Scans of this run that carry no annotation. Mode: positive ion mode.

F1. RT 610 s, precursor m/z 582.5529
579.9017:67 576.3519:60 564.4104:78 562.2711:57 561.4504:58 552.4630:72 499.3625:74 483.5212:100 482.5396:60 481.5610:61 439.1227:68 405.3524:74 388.3490:79 362.9468:86 341.1949:61 340.3574:74 317.8656:58 305.9710:78 294.9385:92 283.1066:56 277.2131:65 252.8752:65 240.0043:60 226.9476:60 205.1973:60 189.1605:76 173.1707:68 133.0960:64

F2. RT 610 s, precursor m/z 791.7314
788.5957:63 774.5845:66 752.5103:48 724.5347:53 707.4448:45 687.5253:58 589.3841:47 584.3904:48 579.4106:53 559.3168:49 536.2986:51 535.2930:100 535.1013:49 524.8228:47 497.3148:92 462.2850:46 431.9292:55 423.2685:47 334.2657:48 316.1970:51 313.2682:51 308.2409:48 307.2134:55 291.1951:53 285.2365:51 264.2420:47 237.0083:46 138.0957:53

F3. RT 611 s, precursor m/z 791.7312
789.6133:65 789.4493:69 789.3392:78 788.6606:63 788.5569:52 787.6236:68 787.5062:48 779.4887:58 778.6149:59 723.5458:63 721.5152:54 705.5139:51 660.5087:49 602.5283:95 536.2952:53 514.3696:58 509.5780:48 498.3144:96 497.3089:100 491.2762:47 389.2550:49 384.2776:48 226.9573:80 217.1900:47 163.0537:46 158.9612:67 127.0398:58 98.0845:52

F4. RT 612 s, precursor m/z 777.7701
775.6680:77 774.5764:100 757.5396:78 676.4954:95 675.4943:100 652.3907:69 651.3686:76 644.3778:65 604.4968:68 590.4178:66 567.3350:70 565.1145:69 495.2999:97 489.3552:70 473.3177:78 341.1321:70 313.2775:61 309.1286:80 305.2195:68 305.1649:85 301.2108:66 283.3040:61 266.1795:77 263.2272:86 232.0202:69 200.9441:61 176.0258:66 163.1451:59

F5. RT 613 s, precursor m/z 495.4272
493.5511:31 493.3489:29 493.3038:17 493.1934:13 492.5469:18 488.4314:13 478.3177:13 471.8048:21 460.2753:16 453.7870:20 441.1077:14 390.8103:13 389.7263:13 362.9267:25 335.1137:13 288.9245:18 271.8973:18 271.3234:17 270.3153:14 266.8844:14 243.2889:14 240.2755:15 227.9587:16 226.9510:100 182.9536:13 158.9605:22 149.1343:13 133.9835:14

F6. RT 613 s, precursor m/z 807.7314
805.6088:19 790.5168:16 789.5114:27 789.4175:14 762.4886:29 761.4807:100 722.4496:20 721.4456:38 719.4603:24 682.4313:18 681.4213:85 679.4388:27 612.3869:16 569.3273:16 563.4650:19 523.5943:17 512.0289:15 498.3041:35 497.3076:78 496.3090:16 495.2975:18 333.2123:21 313.2831:19 301.0980:17 287.1634:19 239.2386:22 226.9494:23 109.0994:24

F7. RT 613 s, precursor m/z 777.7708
775.5980:98 774.5857:81 773.6179:80 761.5688:52 687.5239:68 675.4871:83 651.3683:72 646.4131:59 590.3986:51 572.4937:48 556.5717:56 522.6004:46 521.3775:46 482.2683:52 466.5237:47 462.3566:45 446.3552:47 430.9164:61 424.9113:49 403.3317:59 402.2957:46 335.1829:49 311.2523:45 305.1836:100 265.1029:48 238.9019:46 226.9475:89 220.9448:49

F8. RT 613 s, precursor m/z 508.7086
506.9450:44 499.3977:49 492.4456:43 467.8276:38 465.3442:38 459.8571:60 442.6720:50 435.4178:39 423.8210:42 373.2073:37 372.7577:38 372.1625:40 329.2354:42 321.6938:49 306.8868:72 284.2974:98 270.3051:40 267.1868:47 257.2667:38 256.2596:100 254.1486:47 232.1324:50 226.9521:40 203.1048:43 201.0710:39 200.9977:44 195.1064:57 174.0567:40

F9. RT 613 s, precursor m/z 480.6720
478.5179:30 478.4308:33 465.1545:29 463.1870:29 459.2216:30 454.2804:36 447.9203:39 441.3041:29 420.1792:30 413.2619:94 390.7640:33 366.4043:39 352.8102:30 335.2120:43 311.0663:35 294.3235:40 270.3116:40 256.2602:60 254.2918:100 231.1784:39 230.2506:32 228.2692:29 228.2232:29 224.2310:32 211.0730:29 172.1144:36 149.1288:32 99.9874:30

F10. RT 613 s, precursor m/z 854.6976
852.5891:100 851.5890:66 835.4715:68 795.4856:61 791.5299:68 742.6304:62 681.4623:56 670.4820:54 656.8169:47 634.8923:64 516.9120:46 504.3768:57 495.2907:57 467.5371:62 466.5374:83 462.3908:49 430.9304:52 385.1870:65 365.1443:46 339.2679:47 315.1751:46 287.2022:46 231.0363:49 229.0746:51 226.9464:69 202.1446:47 143.9576:49 71.0561:51

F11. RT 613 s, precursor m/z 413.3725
411.4729:44 411.3330:17 410.4693:100 371.3086:15 371.1693:22 349.1237:15 345.1681:15 302.1405:33 301.2144:18 301.1371:43 275.2013:15 274.0308:22 253.0713:39 197.0036:17 195.1592:21 190.0206:18 189.9630:17 177.1601:22 121.1006:20

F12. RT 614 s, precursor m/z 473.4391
471.3272:17 457.9263:11 441.2372:11 437.2756:9 418.2558:37 417.3372:11 417.2511:100 402.3413:9 383.2798:10 362.1955:19 361.1889:94 306.1299:19 305.1291:67 278.1368:9 268.9623:9 263.8862:13 250.0732:10 249.0675:48 226.9475:13 224.1148:9 200.9498:13 173.0423:11 161.0022:11 155.1115:9 155.0248:9 147.1198:9 133.0730:11 131.0471:16

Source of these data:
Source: Cyanobacteria
MS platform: maXis
Preparation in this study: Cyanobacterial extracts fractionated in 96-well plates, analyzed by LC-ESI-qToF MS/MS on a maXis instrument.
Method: LC-ESI-qToF MS/MS, maXis
Data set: Cyanobacteria
